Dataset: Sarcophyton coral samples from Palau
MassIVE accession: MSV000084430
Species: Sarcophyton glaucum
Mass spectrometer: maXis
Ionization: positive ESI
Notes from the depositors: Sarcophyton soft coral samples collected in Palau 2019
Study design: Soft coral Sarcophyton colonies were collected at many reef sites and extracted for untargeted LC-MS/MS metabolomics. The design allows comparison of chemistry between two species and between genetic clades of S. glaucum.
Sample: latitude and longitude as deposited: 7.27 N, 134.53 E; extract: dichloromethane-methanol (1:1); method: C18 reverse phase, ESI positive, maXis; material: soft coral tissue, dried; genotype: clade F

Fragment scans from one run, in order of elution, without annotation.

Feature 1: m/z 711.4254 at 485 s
Peak m/z  RA
===================
133.0738  0.02
175.0537  0.03
184.0513  0.23
189.1421  0.02
321.1714  0.09
353.1990  0.38
354.2036  0.13
355.1777  0.04
356.1874  0.06
357.1905  0.03
380.1880  0.02
381.1953  0.19
382.1978  0.06
428.3625  0.02
651.4029  0.47
652.4058  0.25
653.4097  0.07
654.4110  0.02
708.5091  0.03
709.4120  0.06
709.5075  0.02
711.4255  1.00

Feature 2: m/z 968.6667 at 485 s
Peak m/z  RA
===================
104.0765  0.06
132.0748  0.04
314.0884  0.10
315.0893  0.01
544.3616  0.62
545.3648  0.22
546.3677  0.04
562.3724  0.21
563.3770  0.07
625.4279  0.02
968.6668  1.00

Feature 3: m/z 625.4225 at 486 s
Peak m/z  RA
===================
339.1822  0.27
340.1862  0.07
393.9629  0.03
413.9706  0.02
455.9832  0.03
475.9883  0.03
477.9850  0.05
540.0033  0.13
541.0052  0.03
558.0150  0.05
622.0286  1.00
623.0326  0.24
623.4073  0.12
625.4221  0.23

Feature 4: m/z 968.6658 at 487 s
Peak m/z  RA
===================
104.0759  0.06
132.0742  0.04
314.0864  0.10
315.0905  0.02
544.3618  0.67
545.3657  0.20
546.3686  0.05
562.3719  0.22
563.3768  0.08
564.3784  0.02
968.6669  1.00

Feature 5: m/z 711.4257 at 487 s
Peak m/z  RA
===================
121.0724  0.03
133.0740  0.03
137.0330  0.03
175.0525  0.04
184.0514  0.28
321.1721  0.09
351.1824  0.05
352.1887  0.03
353.1986  0.44
354.2037  0.12
355.2061  0.03
381.1961  0.25
382.1976  0.06
395.3056  0.04
428.3654  0.03
649.3883  0.03
651.4018  0.39
652.4058  0.15
653.4146  0.07
709.4045  0.08
709.5594  0.03
711.4260  1.00

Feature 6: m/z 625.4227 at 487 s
Peak m/z  RA
===================
309.2082  0.03
339.1824  0.27
340.1866  0.07
393.9622  0.03
413.9688  0.02
415.9667  0.02
455.9828  0.03
475.9891  0.03
477.9864  0.05
540.0036  0.13
541.0054  0.03
558.0149  0.05
622.0290  1.00
623.0316  0.25
623.4085  0.04
625.4227  0.39

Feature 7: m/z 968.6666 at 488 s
Peak m/z  RA
===================
104.0758  0.07
132.0741  0.04
314.0883  0.07
544.3617  0.65
545.3657  0.24
546.3700  0.04
562.3730  0.21
563.3754  0.08
564.3779  0.02
625.4236  0.02
968.6655  1.00

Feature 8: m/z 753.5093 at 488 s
Peak m/z  RA
===================
184.0518  0.13
196.0529  0.02
297.1336  0.02
319.2134  0.11
339.1802  0.04
361.2620  0.05
392.2814  0.02
400.3332  0.03
433.2650  0.02
465.2558  0.08
467.2717  0.92
468.2762  0.37
469.2819  0.07
567.4939  0.02
750.4823  0.14
751.4937  0.15
753.5093  1.00

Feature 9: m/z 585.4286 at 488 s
Peak m/z  RA
===================
107.0544  0.44
119.0566  0.82
133.0739  0.58
143.0594  0.64
145.0750  0.87
147.0913  0.50
157.0764  0.98
159.0922  0.63
169.0778  0.43
171.0934  0.87
173.1100  1.00
183.0948  0.70
185.1107  0.58
195.0956  0.63
197.1114  0.61
199.1273  0.62
209.1135  0.73
223.1292  0.46
275.1638  0.50
283.1919  0.44
582.4718  0.99
585.4290  0.54

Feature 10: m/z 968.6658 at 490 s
Peak m/z  RA
===================
104.0754  0.07
132.0743  0.04
314.0873  0.09
544.3615  0.63
545.3648  0.22
546.3661  0.03
562.3743  0.20
563.3770  0.08
625.4212  0.01
968.6668  1.00

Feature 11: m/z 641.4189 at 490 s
Peak m/z  RA
===================
219.0439  0.05
262.2371  0.12
263.2409  0.04
264.2519  0.07
280.2484  0.07
325.2027  0.05
339.1826  0.15
341.1960  0.08
355.1786  0.71
356.1816  0.14
357.1917  0.06
371.1735  0.07
389.1858  0.15
500.4771  0.25
501.4800  0.05
502.4965  0.14
518.4882  0.20
519.4929  0.07
520.5052  0.10
638.4194  0.03
639.4084  0.23
641.4178  1.00

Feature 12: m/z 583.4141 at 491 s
Peak m/z  RA
===================
105.0390  0.60
107.0546  0.73
119.0558  0.79
121.0725  0.54
131.0581  0.54
133.0741  0.84
143.0591  0.67
145.0752  0.95
147.0901  0.45
157.0765  1.00
159.0929  0.57
169.0784  0.65
171.0938  0.82
173.1097  0.71
183.0954  0.88
185.1098  0.51
195.0950  0.63
197.1120  0.62
199.1281  0.69
209.1133  0.83
223.1293  0.43
235.1308  0.44

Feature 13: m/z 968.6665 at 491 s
Peak m/z  RA
===================
104.0757  0.08
132.0737  0.03
314.0877  0.08
544.3623  0.66
545.3636  0.23
546.3663  0.04
562.3721  0.23
563.3743  0.06
564.3810  0.01
625.4188  0.02
968.6656  1.00

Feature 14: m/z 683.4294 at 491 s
Peak m/z  RA
===================
321.2298  0.01
323.1853  0.01
325.2009  0.02
337.1667  0.02
339.1815  0.06
351.1835  0.04
352.3101  0.02
353.1992  0.21
354.2027  0.06
355.1814  0.03
381.1949  0.03
397.1917  0.26
398.1957  0.05
399.2065  0.22
400.2101  0.06
416.3087  0.01
623.4057  0.03
624.4044  0.01
625.4257  0.03
680.5878  0.01
681.4186  0.06
683.4297  1.00

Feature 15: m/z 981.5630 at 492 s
Peak m/z  RA
===================
679.3336  0.06
680.3362  0.03
705.3465  0.02
706.3519  0.01
819.5068  0.01
981.5623  1.00

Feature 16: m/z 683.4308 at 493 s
Peak m/z  RA
===================
337.1660  0.07
339.1838  0.14
341.1964  0.04
351.1812  0.19
352.1848  0.04
353.2010  0.27
354.2010  0.05
355.1825  0.05
357.1906  0.07
381.1958  0.15
397.1919  0.67
398.1950  0.11
399.2058  0.80
400.2096  0.19
401.2175  0.05
623.4048  0.13
624.4058  0.06
625.4253  0.13
680.3964  0.06
680.5797  0.06
681.4146  0.31
683.4293  1.00

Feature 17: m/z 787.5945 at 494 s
Peak m/z  RA
===================
104.0792  0.01
133.0740  0.01
149.1047  0.01
161.1068  0.01
175.0517  0.01
184.0513  0.17
185.0579  0.01
201.1424  0.01
253.1470  0.01
280.2495  0.01
337.1724  0.01
339.1787  0.01
361.2607  0.01
428.3695  0.01
471.3209  0.02
731.5029  0.01
770.5735  0.01
771.5744  0.01
783.5432  0.01
784.5441  0.06
785.5460  0.03
787.5936  1.00

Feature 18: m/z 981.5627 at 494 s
Peak m/z  RA
===================
149.0715  0.02
171.0962  0.02
184.0481  0.03
253.1766  0.02
317.2045  0.03
339.1872  0.03
353.1936  0.02
544.3621  0.05
623.4073  0.03
624.4136  0.04
625.4247  0.07
626.4262  0.02
641.4161  0.02
655.3920  0.02
669.4237  0.03
679.3320  0.10
680.3365  0.06
705.3569  0.04
977.6407  0.03
978.6711  0.03
979.6542  0.06
981.5625  1.00

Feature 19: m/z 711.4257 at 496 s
Peak m/z  RA
===================
121.0730  0.02
133.0746  0.03
135.0896  0.03
147.0901  0.03
175.0537  0.03
177.0712  0.02
184.0518  0.14
189.0684  0.03
321.1732  0.07
351.1848  0.04
353.1989  0.42
354.2028  0.17
381.1949  0.18
382.2001  0.06
483.2653  0.03
607.4123  0.03
651.4030  0.37
652.4075  0.17
653.4124  0.07
708.4822  0.03
709.4055  0.06
711.4264  1.00

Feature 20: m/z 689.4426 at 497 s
Peak m/z  RA
===================
135.0879  0.10
171.0929  0.09
184.0506  0.44
185.1094  0.10
253.1786  0.10
281.1775  0.14
299.1894  0.16
339.1878  0.12
353.1986  0.21
355.1842  0.09
357.1939  0.44
359.2133  0.12
369.1926  0.11
399.2070  0.09
400.2117  0.10
566.5481  0.15
625.4230  0.13
629.4254  0.10
630.4329  0.09
686.4468  0.59
687.4304  1.00
689.4390  0.52

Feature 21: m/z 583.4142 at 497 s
Peak m/z  RA
===================
107.0547  0.41
119.0564  0.75
121.0724  0.60
131.0568  0.44
133.0739  0.51
143.0582  0.49
145.0749  1.00
147.0909  0.44
157.0768  0.90
159.0925  0.77
169.0776  0.43
171.0937  0.81
173.1092  0.68
183.0950  0.63
185.1109  0.61
195.0962  0.49
197.1114  0.56
199.1276  0.63
207.0967  0.44
209.1132  0.61
235.1288  0.39
269.1628  0.39

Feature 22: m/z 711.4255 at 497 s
Peak m/z  RA
===================
95.0539   0.02
159.0917  0.03
175.0534  0.04
184.0509  0.16
253.1834  0.02
321.1699  0.07
351.1842  0.05
353.1987  0.77
354.2017  0.15
355.2083  0.03
381.1946  0.27
382.1977  0.10
428.3645  0.04
483.2676  0.02
563.4051  0.03
607.4107  0.04
651.4034  0.38
652.4057  0.17
653.4127  0.09
708.5121  0.04
709.4091  0.11
711.4252  1.00

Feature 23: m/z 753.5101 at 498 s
Peak m/z  RA
===================
184.0518  0.37
319.2134  0.11
339.1844  0.08
340.1801  0.03
361.2636  0.15
362.2650  0.04
392.2822  0.05
419.2470  0.04
434.2663  0.04
452.3471  0.04
465.2536  0.20
466.2639  0.06
467.2716  1.00
468.2763  0.39
469.2779  0.06
485.2823  0.42
486.2870  0.17
625.4214  0.04
684.4359  0.03
750.4844  0.18
751.4933  0.68
753.5081  0.85

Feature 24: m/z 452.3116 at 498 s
Peak m/z  RA
===================
95.0519   0.15
99.0100   0.11
108.0108  0.12
119.0569  0.11
122.0304  0.30
133.0707  0.17
136.0470  0.26
155.9833  1.00
156.9838  0.12
171.0098  0.26
178.0953  0.33
184.0535  0.40
206.1309  0.13
220.1492  0.11
248.1812  0.11
276.2148  0.19
317.2613  0.10
388.3105  0.11
388.3476  0.73
389.3466  0.24
437.3327  0.13
449.2904  0.10

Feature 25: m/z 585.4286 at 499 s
Peak m/z  RA
===================
119.0558  0.45
121.0719  0.43
133.0734  0.39
135.0900  0.33
143.0591  0.33
145.0757  0.32
147.0912  0.47
157.0759  0.51
159.0926  0.43
161.1085  0.47
171.0938  0.36
173.1087  0.43
183.0945  0.32
195.0969  0.32
197.1111  0.34
199.1256  0.36
209.1124  0.34
213.1432  0.34
269.2107  0.40
309.2457  0.35
567.4179  0.41
585.4317  1.00

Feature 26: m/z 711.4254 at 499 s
Peak m/z  RA
===================
109.0710  0.02
149.1068  0.02
175.0518  0.03
184.0510  0.10
321.1705  0.08
322.1703  0.02
351.1804  0.04
353.1986  0.60
354.2019  0.15
355.1783  0.02
356.1829  0.04
381.1945  0.17
382.1972  0.05
428.3692  0.05
563.4023  0.02
651.4026  0.34
652.4037  0.14
653.4035  0.04
708.5076  0.04
709.4169  0.03
709.5020  0.04
711.4238  1.00

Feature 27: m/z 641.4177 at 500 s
Peak m/z  RA
===================
161.1085  0.04
262.2373  0.16
264.2529  0.05
280.2489  0.09
325.2012  0.05
339.1810  0.11
341.1990  0.05
355.1778  0.82
356.1798  0.19
357.1931  0.08
371.1718  0.07
388.1954  0.05
500.4798  0.16
501.4794  0.06
502.4924  0.09
518.4898  0.19
519.4958  0.06
520.5076  0.12
638.5023  0.06
639.4058  0.15
639.5086  0.04
641.4170  1.00

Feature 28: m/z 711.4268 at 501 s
Peak m/z  RA
===================
133.0738  0.02
145.0768  0.02
175.0524  0.04
175.1236  0.02
184.0513  0.13
321.1729  0.06
339.1851  0.03
351.1815  0.05
353.1991  0.59
354.2009  0.11
356.1862  0.03
381.1955  0.22
382.1999  0.07
428.3679  0.03
607.4053  0.02
651.4046  0.42
652.4066  0.17
653.4123  0.06
708.5089  0.08
709.4059  0.04
709.5049  0.04
711.4243  1.00

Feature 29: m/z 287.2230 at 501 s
Peak m/z  RA
===================
81.0351   0.42
93.0377   0.56
95.0527   0.58
105.0381  0.72
107.0543  0.87
109.0719  0.56
119.0564  1.00
121.0723  0.56
123.0881  0.48
131.0582  0.42
133.0730  0.82
145.0743  0.71
147.0910  0.68
149.1070  0.48
157.0772  0.50
159.0928  0.83
161.1089  0.71
171.0939  0.52
173.1082  0.53
199.1270  0.43
213.1450  0.51
269.2101  0.64

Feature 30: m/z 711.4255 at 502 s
Peak m/z  RA
===================
95.0542   0.03
121.0723  0.02
137.0332  0.03
147.0905  0.02
175.0521  0.02
184.0513  0.11
321.1697  0.07
351.1885  0.04
353.1991  0.56
354.2033  0.15
381.1952  0.23
382.1966  0.05
428.3669  0.03
607.4089  0.02
651.4058  0.27
652.4041  0.13
653.4172  0.04
708.5012  0.04
708.9670  0.03
709.4116  0.07
709.4954  0.03
711.4257  1.00

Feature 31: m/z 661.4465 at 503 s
Peak m/z  RA
===================
107.0543  0.28
121.0721  0.21
133.0723  0.26
135.0896  0.24
147.0893  0.31
159.0931  0.21
161.1086  0.22
185.1093  0.24
219.0452  0.21
253.1779  0.24
355.1799  0.30
357.1944  1.00
358.1988  0.29
371.1723  0.45
389.1856  0.64
534.5190  0.23
551.3857  0.26
569.3975  0.27
601.4218  0.22
658.4228  0.68
659.4303  0.93
661.4484  0.73

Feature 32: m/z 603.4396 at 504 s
Peak m/z  RA
===================
109.0709  0.55
119.0561  0.55
121.0720  0.53
133.0740  0.87
135.0899  0.91
145.0754  0.60
147.0913  0.87
149.1065  0.56
159.0922  0.89
161.1082  0.61
171.0937  0.81
173.1099  0.70
187.1270  0.49
199.1270  0.50
211.1287  0.63
269.2114  0.52
285.2071  1.00
287.2216  0.53
299.1879  0.51
355.1779  0.86
585.4293  0.69
603.4398  0.80

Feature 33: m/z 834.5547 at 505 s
Peak m/z  RA
===================
71.0489   0.07
85.0668   0.10
127.1208  0.08
137.0330  0.06
155.1563  0.08
183.1901  0.06
184.0514  0.25
253.2724  0.14
277.2031  0.08
305.1972  0.60
306.2019  0.14
309.3022  0.13
392.2359  0.19
393.2389  0.07
631.5298  1.00
632.5331  0.54
633.5377  0.13
649.5424  0.35
650.5464  0.16
816.5399  0.07
831.5592  0.09
832.5969  0.18

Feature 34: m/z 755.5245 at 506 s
Peak m/z  RA
===================
175.0512  0.02
184.0522  0.29
361.2624  0.03
399.2081  0.02
466.2600  0.03
467.2727  0.14
468.2778  0.07
469.2941  0.02
483.2672  0.02
485.2839  1.00
486.2875  0.35
487.2912  0.08
737.4980  0.03
752.4946  0.05
753.5079  0.30
755.5249  0.63

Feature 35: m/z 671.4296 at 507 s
Peak m/z  RA
===================
262.2367  0.03
325.2055  0.03
339.1825  0.09
340.1863  0.02
341.1984  0.63
342.2016  0.13
343.2075  0.02
353.1994  0.29
354.2034  0.07
356.1853  0.02
356.3425  0.04
359.2111  0.02
367.1432  0.03
385.1897  0.02
528.5114  0.03
529.5146  0.02
546.5206  0.05
547.5232  0.02
653.4161  0.02
668.4293  0.03
669.4140  0.16
671.4301  1.00

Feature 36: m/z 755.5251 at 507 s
Peak m/z  RA
===================
184.0516  0.12
361.2654  0.02
466.2591  0.03
467.2714  0.13
468.2765  0.09
469.2828  0.02
485.2834  1.00
486.2862  0.34
487.2905  0.06
752.4933  0.04
753.5057  0.20
755.5240  0.81

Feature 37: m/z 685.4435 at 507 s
Peak m/z  RA
===================
339.1828  0.16
341.1969  0.04
351.1844  0.04
352.1898  0.04
353.1988  0.41
354.2021  0.10
355.1795  0.05
356.1858  0.04
357.1931  0.06
367.3114  0.07
381.1965  0.07
397.1905  0.14
399.2061  0.37
400.2104  0.09
623.4094  0.07
625.4208  0.08
682.4226  0.09
682.5070  0.07
682.5987  0.06
683.4299  1.00
683.5113  0.04
685.4427  0.80

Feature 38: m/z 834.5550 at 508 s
Peak m/z  RA
===================
85.0660   0.13
141.1372  0.08
155.1563  0.16
184.0502  0.30
253.2727  0.10
305.1998  0.67
306.2027  0.14
309.3037  0.19
392.2331  0.24
507.2704  0.19
631.5283  1.00
632.5357  0.50
633.5391  0.10
649.5417  0.35
650.5336  0.17
652.5391  0.08
775.5356  0.10
816.5404  0.13
831.5482  0.32
832.5507  0.23
832.6002  0.19
834.5543  0.10

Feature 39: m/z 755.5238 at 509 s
Peak m/z  RA
===================
135.0910  0.04
175.0531  0.04
184.0514  0.45
185.0538  0.04
319.2140  0.03
334.2108  0.03
349.1881  0.03
361.2637  0.08
451.2679  0.03
465.2581  0.04
466.2592  0.03
467.2724  0.32
468.2807  0.14
469.2799  0.03
485.2825  1.00
486.2889  0.28
487.2973  0.06
553.3474  0.03
695.4617  0.03
752.4963  0.09
753.5076  0.25
755.5228  0.71

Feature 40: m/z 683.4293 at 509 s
Peak m/z  RA
===================
137.0324  0.06
175.0510  0.04
177.0692  0.02
339.1821  0.03
351.1823  0.04
353.1991  0.39
354.2025  0.09
355.1848  0.02
357.1913  0.03
381.1930  0.03
397.1904  0.03
399.2068  0.38
400.2100  0.09
618.5059  0.08
619.5112  0.03
623.4064  0.03
624.4150  0.02
625.4192  0.06
680.4249  0.02
680.5822  0.03
681.4247  0.10
683.4291  1.00

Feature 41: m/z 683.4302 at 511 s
Peak m/z  RA
===================
339.1815  0.07
353.1987  0.18
354.2029  0.04
357.1942  0.02
397.1924  0.02
399.2063  1.00
400.2091  0.23
401.2137  0.02
618.5097  0.03
625.4216  0.03
681.4210  0.04
683.4305  0.40

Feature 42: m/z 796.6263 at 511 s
Peak m/z  RA
===================
104.0753  0.03
184.0515  1.00
185.0552  0.07
793.4817  0.11
794.4857  0.03
796.6236  0.07

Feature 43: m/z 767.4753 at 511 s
Peak m/z  RA
===================
119.0571  0.01
135.0892  0.01
145.0747  0.01
147.0912  0.01
159.0918  0.01
161.1082  0.02
175.1274  0.01
184.0518  0.23
185.0563  0.01
241.1759  0.01
259.1919  0.01
307.2143  0.01
333.2314  0.03
491.2572  0.17
492.2619  0.05
493.2623  0.01
517.2744  0.11
518.2766  0.03
662.4041  0.01
764.5065  0.01
765.5228  0.02
767.4740  1.00

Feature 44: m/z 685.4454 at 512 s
Peak m/z  RA
===================
339.1832  0.07
353.1987  0.12
354.2032  0.03
357.1958  0.02
397.1897  0.02
399.2063  1.00
400.2099  0.23
401.2125  0.04
682.5026  0.04
683.4296  0.30
683.5075  0.03
685.4448  0.42

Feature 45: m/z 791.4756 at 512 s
Peak m/z  RA
===================
84.9942   0.01
104.0764  0.02
132.0736  0.01
135.0894  0.01
159.0918  0.01
184.0513  0.33
243.0663  0.02
333.2284  0.01
456.4006  0.01
467.2714  0.01
515.2588  0.15
516.2617  0.05
517.2734  0.15
518.2751  0.04
519.2751  0.01
732.5221  0.01
735.5052  0.01
788.5389  0.01
788.5755  0.01
789.5284  0.02
791.4743  1.00

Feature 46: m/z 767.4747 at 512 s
Peak m/z  RA
===================
119.0557  0.02
133.0744  0.02
147.0905  0.02
161.1085  0.03
173.1104  0.02
184.0510  0.46
185.0538  0.02
215.1602  0.02
241.1777  0.02
259.1884  0.02
331.2130  0.02
333.2321  0.05
334.2366  0.02
339.1828  0.02
491.2574  0.17
492.2646  0.05
517.2729  0.11
518.2793  0.05
764.4764  0.02
764.5451  0.02
765.4953  0.04
767.4742  1.00

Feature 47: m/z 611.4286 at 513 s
Peak m/z  RA
===================
93.0379   0.05
133.0739  0.05
147.0905  0.07
149.0691  0.05
159.0927  0.08
161.1095  0.06
187.0904  0.06
297.1729  0.06
299.1862  0.16
325.2024  0.07
337.1661  0.34
355.1781  1.00
356.1822  0.29
357.1925  0.10
359.2093  0.43
360.2115  0.08
593.4196  0.15
594.4172  0.07
608.4107  0.06
608.4846  0.09
609.4180  0.22
611.4279  0.99

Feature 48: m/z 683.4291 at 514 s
Peak m/z  RA
===================
84.9936   0.02
175.0556  0.02
339.1824  0.03
351.1845  0.08
352.1889  0.04
353.1989  0.41
354.2041  0.09
355.1735  0.03
355.2081  0.02
369.1930  0.03
381.1924  0.03
397.1894  0.05
399.2062  0.18
400.2103  0.04
413.1926  0.04
623.4055  0.02
625.4245  0.04
680.5811  0.04
681.4189  0.07
681.4818  0.03
681.5998  0.03
683.4294  1.00

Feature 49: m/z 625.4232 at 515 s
Peak m/z  RA
===================
309.2068  0.03
339.1827  0.58
340.1861  0.14
393.9633  0.04
413.9683  0.02
455.9823  0.02
475.9908  0.03
477.9851  0.05
540.0040  0.13
541.0063  0.03
558.0158  0.04
622.0292  1.00
623.0323  0.23
623.4072  0.08
625.4230  0.63

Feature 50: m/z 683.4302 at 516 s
Peak m/z  RA
===================
175.0524  0.04
255.1221  0.04
323.1878  0.05
325.2027  0.05
339.1835  0.04
351.1855  0.08
353.1992  0.45
354.2038  0.11
355.1812  0.05
381.1953  0.05
399.2047  0.21
400.2120  0.05
413.1849  0.05
556.4720  0.06
574.4788  0.07
623.4103  0.04
625.4223  0.05
680.5783  0.04
681.4128  0.11
681.4932  0.09
681.5878  0.05
683.4284  1.00

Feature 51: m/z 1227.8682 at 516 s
Peak m/z  RA
===================
339.1816  0.03
623.4067  0.14
624.4114  0.06
625.4219  1.00
626.4252  0.42
627.4343  0.20
628.4449  0.05
657.4090  0.02

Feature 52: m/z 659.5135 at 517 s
Peak m/z  RA
===================
126.0028  0.05
133.0738  0.03
245.2103  0.06
262.2376  0.68
263.2408  0.14
278.2343  0.05
292.2508  0.06
296.2449  0.14
297.2495  0.03
350.2972  0.06
353.1616  0.11
355.1786  0.06
371.2105  0.04
486.4646  0.09
498.4638  0.06
516.4747  0.77
517.4792  0.31
518.4812  0.06
534.4855  1.00
535.4897  0.34
536.4914  0.07
657.4264  0.11

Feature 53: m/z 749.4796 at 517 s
Peak m/z  RA
===================
163.9827  0.02
184.0516  0.48
185.0553  0.03
303.2054  0.02
321.3037  0.02
339.1826  0.35
340.1866  0.06
341.1885  0.02
428.3694  0.06
433.2655  0.16
434.2663  0.04
465.2592  0.02
525.2817  0.02
682.5037  0.04
683.5104  0.02
684.5175  0.02
705.4886  0.03
746.5016  0.09
746.6061  0.04
747.5072  0.06
747.6010  0.03
749.4791  1.00

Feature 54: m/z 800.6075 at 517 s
Peak m/z  RA
===================
104.0758  0.11
132.0741  0.06
184.0513  1.00
185.0549  0.10
527.2963  0.06
528.3018  0.03
797.5361  0.09
797.6295  0.04
798.5385  0.07
798.6339  0.04
800.6083  0.67

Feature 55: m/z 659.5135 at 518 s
Peak m/z  RA
===================
126.0031  0.05
137.0331  0.03
245.2100  0.06
262.2377  0.80
263.2412  0.16
274.2376  0.04
278.2328  0.05
292.2502  0.06
296.2450  0.20
297.2488  0.05
350.2943  0.07
486.4629  0.10
487.4644  0.03
498.4631  0.06
516.4745  0.86
517.4779  0.34
518.4825  0.05
534.4858  1.00
535.4896  0.39
536.4928  0.07
641.5017  0.03
657.4476  0.05

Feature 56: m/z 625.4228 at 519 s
Peak m/z  RA
===================
309.2061  0.03
339.1824  0.24
340.1866  0.06
393.9621  0.02
413.9685  0.02
455.9827  0.02
475.9882  0.03
477.9846  0.05
540.0028  0.12
541.0061  0.03
558.0142  0.04
622.0291  1.00
623.0318  0.25
623.4099  0.07
625.4226  0.46

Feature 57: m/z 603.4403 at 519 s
Peak m/z  RA
===================
107.0545  0.18
121.0719  0.22
123.0880  0.21
133.0742  0.29
135.0896  0.33
147.0916  0.40
149.1073  0.21
157.0779  0.17
159.0920  0.38
161.1083  0.23
173.1093  0.19
187.1266  0.25
201.1057  0.17
211.1291  0.19
213.1440  0.20
269.2097  0.22
287.2234  0.32
327.2585  0.28
423.2468  0.29
585.4304  0.28
601.4597  0.20
603.4399  1.00

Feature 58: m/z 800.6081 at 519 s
Peak m/z  RA
===================
104.0760  0.12
132.0746  0.06
184.0515  1.00
185.0540  0.10
186.0542  0.02
527.2948  0.13
528.2981  0.04
797.5381  0.11
797.6297  0.05
798.5386  0.06
798.6278  0.03
800.6080  0.64

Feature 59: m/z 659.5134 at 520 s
Peak m/z  RA
===================
119.0567  0.03
126.0030  0.04
137.0329  0.04
245.2099  0.06
262.2377  0.78
263.2412  0.16
274.2385  0.04
278.2330  0.05
292.2494  0.07
296.2455  0.21
297.2488  0.05
350.2958  0.06
486.4629  0.09
498.4628  0.07
516.4744  0.88
517.4785  0.35
518.4813  0.06
534.4857  1.00
535.4890  0.38
536.4924  0.07
641.5020  0.04
657.4446  0.04

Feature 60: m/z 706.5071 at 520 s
Peak m/z  RA
===================
184.0522  0.01
384.2443  0.03
388.2743  0.07
389.2780  0.02
404.2697  0.06
405.2737  0.01
448.2442  0.02
472.3722  0.03
473.3779  0.01
640.4907  0.02
641.4962  0.01
642.5084  0.49
643.5115  0.20
644.5158  0.05
691.4860  0.01
703.4764  0.03
704.4898  0.08
704.5822  0.01
706.5074  1.00

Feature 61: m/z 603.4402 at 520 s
Peak m/z  RA
===================
107.0544  0.27
121.0726  0.22
123.0881  0.27
133.0735  0.37
147.0910  0.42
149.1065  0.24
157.0768  0.20
159.0932  0.26
161.1090  0.33
163.1234  0.21
171.0933  0.21
173.1093  0.32
175.1267  0.21
213.1442  0.27
269.2133  0.33
287.2232  0.37
299.1864  0.21
327.2555  0.29
423.2489  0.51
585.4283  0.28
601.4232  0.24
603.4397  1.00

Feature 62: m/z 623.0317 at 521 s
Peak m/z  RA
===================
289.9300  0.04
331.9427  0.07
339.1829  0.24
340.1863  0.06
351.9495  0.05
369.1935  0.10
393.9624  0.12
413.9712  0.09
415.9650  0.09
455.9813  0.13
457.9798  0.04
475.9895  0.16
477.9843  0.28
540.0037  0.70
541.0063  0.10
558.0146  0.20
621.4115  0.10
623.0317  1.00

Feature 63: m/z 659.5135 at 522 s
Peak m/z  RA
===================
119.0561  0.03
126.0036  0.05
245.2101  0.05
262.2377  0.81
263.2407  0.16
274.2382  0.04
278.2339  0.06
292.2506  0.07
296.2451  0.23
297.2483  0.04
350.2953  0.08
486.4625  0.09
487.4661  0.04
498.4630  0.06
516.4747  0.96
517.4778  0.34
518.4819  0.07
534.4855  1.00
535.4882  0.40
536.4921  0.06
641.5006  0.03
657.4445  0.06
